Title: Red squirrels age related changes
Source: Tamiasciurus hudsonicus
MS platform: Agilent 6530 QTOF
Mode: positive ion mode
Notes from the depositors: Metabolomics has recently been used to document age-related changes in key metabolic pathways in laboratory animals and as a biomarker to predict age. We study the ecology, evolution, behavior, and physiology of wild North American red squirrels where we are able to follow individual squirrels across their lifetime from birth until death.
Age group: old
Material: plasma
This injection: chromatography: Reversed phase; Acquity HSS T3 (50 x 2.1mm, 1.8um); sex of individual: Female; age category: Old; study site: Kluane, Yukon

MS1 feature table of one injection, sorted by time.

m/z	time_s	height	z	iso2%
901.579	1382	4.8e3	-	-
862.576	1383	2.3e4	1	-
672.435	1383	8.5e3	2	-
694.448	1383	6.5e3	2	-
740.486	1383	5.6e3	-	-
800.546	1383	5.6e3	-	-
423.746	1383	4.9e3	2	-
669.953	1383	4.4e3	2	-
778.525	1383	3.7e3	-	-
808.525	1383	2.0e4	1	-
414.755	1383	1.6e4	2	-
628.408	1383	1.3e4	2	-
650.423	1383	1.2e4	2	-
867.597	1383	1.0e4	-	-
625.926	1383	6.1e3	2	-
409.239	1383	6.0e3	-	-
647.941	1383	5.0e3	2	-
615.455	1383	3.6e3	1	-
584.382	1384	1.6e4	2	-
606.395	1384	1.5e4	2	-
603.915	1384	7.1e3	2	-
595.406	1384	4.7e3	2	-
629.422	1384	4.1e3	-	-
617.431	1384	3.3e3	-	-
562.371	1384	1.5e4	2	-
365.199	1384	9.4e3	-	-
581.901	1384	8.1e3	2	-
347.227	1384	7.3e3	-	-
559.888	1384	7.0e3	2	-
551.377	1384	4.0e3	2	-
540.359	1385	1.1e4	2	-
518.344	1385	9.9e3	2	-
730.496	1385	8.0e3	1	33
537.876	1385	5.5e3	2	-
515.862	1385	4.6e3	2	-
507.356	1385	4.5e3	-	-
851.024	1385	4.2e3	1	-
453.770	1385	3.3e3	2	-
969.671	1385	1.2e4	1	20
496.335	1385	1.0e4	2	-
444.777	1385	5.2e3	2	-
434.749	1385	5.0e3	2	-
493.849	1385	3.9e3	2	-
455.757	1385	3.6e3	-	-
833.003	1385	3.2e3	-	-
413.749	1386	1.6e4	-	-
925.640	1386	1.4e4	-	-
456.762	1386	1.0e4	2	-
452.303	1386	5.1e3	-	-
182.968	1386	3.3e3	-	-
449.787	1386	3.2e3	-	-
873.023	1386	3.2e3	1	-
877.591	1386	9.9e3	-	-
430.287	1386	4.2e3	-	-
452.789	1386	3.9e3	-	-
449.274	1386	3.7e3	-	-
793.562	1387	1.5e4	-	-
749.538	1387	1.3e4	-	-
427.763	1387	8.8e3	-	-
776.541	1387	7.3e3	1	-
750.531	1387	6.4e3	-	-
436.757	1387	4.7e3	2	-
855.030	1387	3.6e3	-	-
864.031	1387	3.5e3	-	-
705.512	1387	1.2e4	1	15
448.766	1387	5.8e3	-	-
661.485	1388	1.2e4	-	-
360.290	1388	6.8e3	-	-
426.755	1388	1.4e4	2	-
573.435	1388	1.2e4	1	-
617.461	1388	1.1e4	1	-
391.285	1388	9.3e3	-	-
418.756	1388	6.3e3	2	-
437.757	1388	3.9e3	-	-
803.550	1388	3.4e3	-	-
417.749	1388	3.4e3	-	-
385.347	1389	1.6e4	1	-
780.549	1389	1.1e4	1	39
566.419	1389	1.1e4	-	-
447.761	1389	1.1e4	2	-
529.408	1389	1.0e4	1	-
485.381	1389	8.4e3	1	-
856.034	1389	3.4e3	-	-
783.570	1389	8.2e3	-	-
897.757	1389	3.7e3	-	-
259.190	1390	8.6e3	-	-
473.245	1390	7.7e3	-	-
416.373	1390	6.7e3	1	-
129.054	1390	4.7e3	-	-
402.356	1390	3.8e3	-	-
475.239	1390	3.4e3	-	-
225.649	1390	3.3e3	-	-
147.066	1390	3.2e3	-	-
179.109	1390	1.2e4	2	-
287.237	1390	1.1e4	-	-
899.701	1390	5.6e3	-	-
383.331	1391	7.2e3	1	-
336.291	1391	6.6e3	-	-
903.728	1391	4.0e3	1	45
804.567	1391	1.6e4	1	-
826.554	1391	1.4e4	1	-
917.710	1391	5.8e3	1	-
669.471	1391	5.5e3	-	-
182.968	1391	3.6e3	-	-
701.547	1392	1.4e4	1	-
671.569	1392	9.9e3	1	-
754.530	1392	9.4e3	1	-
849.579	1392	8.9e3	-	-
440.372	1392	6.8e3	-	-
401.341	1392	5.7e3	-	-
485.365	1392	3.3e3	-	-
167.108	1392	2.0e4	2	-
369.352	1392	8.6e3	1	-
314.236	1392	7.5e3	-	-
187.623	1392	7.3e3	-	-
829.553	1392	6.3e3	-	-
580.434	1392	5.5e3	-	-
263.236	1393	1.2e4	-	-
803.562	1393	1.0e4	-	-
317.245	1393	8.5e3	-	-
445.757	1393	4.8e3	-	-
439.762	1393	4.6e3	2	-
436.769	1393	1.6e4	2	-
843.576	1394	1.2e4	-	-
850.585	1394	1.9e4	1	-
323.226	1394	1.2e4	-	-
809.535	1394	1.0e4	2	-
382.226	1394	1.0e4	1	42
364.253	1394	8.4e3	-	-
832.044	1394	6.4e3	-	-
547.887	1394	4.0e3	2	-
811.028	1394	3.8e3	-	-
421.258	1394	3.6e3	-	-
414.756	1395	1.4e4	2	-
364.714	1395	6.8e3	-	-
824.043	1395	3.8e3	1	-
833.037	1395	3.5e3	-	-
807.562	1395	3.5e3	-	-
182.630	1395	3.2e3	-	-
802.034	1395	4.0e3	-	-
406.757	1396	1.6e4	2	-
478.330	1396	9.5e3	-	-
894.556	1396	5.3e3	-	-
889.570	1396	4.1e3	-	-
407.754	1396	4.0e3	-	-
421.764	1396	3.8e3	2	-
423.747	1396	3.6e3	-	-
894.564	1397	4.9e3	-	-
417.751	1397	4.7e3	2	-
869.548	1397	3.8e3	-	-
836.040	1398	6.2e3	-	-
377.721	1398	3.8e3	-	-
538.388	1398	3.8e3	-	-
860.564	1399	2.0e4	1	-
602.417	1399	1.2e4	1	-
436.761	1399	8.4e3	2	-
780.547	1399	7.6e3	1	-
837.049	1399	5.5e3	-	-
835.032	1399	5.2e3	-	-
408.245	1399	5.1e3	-	-
349.241	1399	3.9e3	-	-
419.263	1399	3.9e3	-	-
821.565	1399	1.2e4	-	-
428.771	1400	1.8e4	2	-
423.324	1400	1.8e4	1	-
782.568	1400	1.6e4	1	-
845.562	1400	9.2e3	-	-
438.757	1400	4.7e3	-	-
913.530	1400	3.9e3	-	-
437.761	1400	6.0e3	-	-
877.584	1400	4.1e3	-	-
838.047	1400	3.7e3	-	-
369.157	1400	3.3e3	-	-
419.764	1401	8.5e3	2	-
730.481	1401	7.1e3	2	-
752.497	1401	4.7e3	2	-
367.261	1401	6.6e3	-	-
345.279	1401	5.7e3	-	-
896.748	1401	4.8e3	-	-
705.982	1401	4.1e3	2	-
848.039	1401	3.4e3	-	-
606.450	1402	1.5e4	1	-
686.450	1402	1.4e4	2	-
708.463	1402	9.1e3	2	-
343.261	1402	6.6e3	-	-
899.572	1402	6.3e3	1	-
683.969	1402	5.8e3	2	-
836.048	1402	5.0e3	-	-
628.433	1402	4.6e3	1	-
672.557	1402	4.0e3	-	-
807.555	1402	3.8e3	-	-
321.279	1402	2.3e4	1	-
664.438	1402	1.8e4	2	-
661.957	1402	7.7e3	2	-
367.143	1402	4.9e3	-	-
653.446	1402	3.3e3	2	-
180.117	1402	3.3e3	-	-
642.425	1403	2.1e4	2	-
860.590	1403	2.0e4	1	-
667.456	1403	6.2e3	1	-
